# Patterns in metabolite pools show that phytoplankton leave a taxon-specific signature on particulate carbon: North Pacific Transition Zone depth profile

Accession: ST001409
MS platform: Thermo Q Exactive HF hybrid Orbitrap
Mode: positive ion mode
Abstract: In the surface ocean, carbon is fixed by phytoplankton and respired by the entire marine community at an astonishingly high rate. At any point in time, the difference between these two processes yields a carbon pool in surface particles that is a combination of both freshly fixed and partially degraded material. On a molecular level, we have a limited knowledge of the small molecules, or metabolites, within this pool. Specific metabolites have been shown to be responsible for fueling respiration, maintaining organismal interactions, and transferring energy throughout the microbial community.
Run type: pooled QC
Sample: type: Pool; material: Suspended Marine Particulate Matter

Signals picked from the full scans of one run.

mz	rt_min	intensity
61.040	0.07	3.9e6
75.056	0.07	1.8e6
99.056	0.07	1.4e6
118.065	0.07	1.2e6
89.035	0.07	1.1e6
231.116	0.07	1.1e6
100.040	0.07	8.6e5
123.055	0.07	7.8e5
87.056	0.07	7.2e5
115.051	0.07	5.5e5
85.040	0.07	5.3e5
127.050	0.07	4.6e5
122.072	0.07	3.1e5
73.040	0.07	2.5e5
195.088	0.07	2.5e5
139.050	0.07	1.9e5
90.055	0.07	1.8e5
113.108	0.09	3.4e7
116.107	0.09	1.5e7
97.077	0.09	1.0e7
112.076	0.09	1.0e7
88.076	0.09	8.9e6
96.081	0.09	7.3e6
130.086	0.09	6.8e6
98.097	0.09	6.2e6
100.113	0.09	3.1e6
70.066	0.09	1.8e6
132.102	0.09	1.4e6
86.061	0.09	1.2e6
85.077	0.09	1.1e6
102.092	0.09	9.1e5
68.050	0.09	6.3e5
104.071	0.09	5.8e5
129.102	0.09	5.7e5
86.097	0.09	3.1e5
259.148	0.09	3.0e5
140.120	0.09	2.5e5
154.086	0.09	2.4e5
222.160	0.09	2.2e5
169.097	0.09	1.8e5
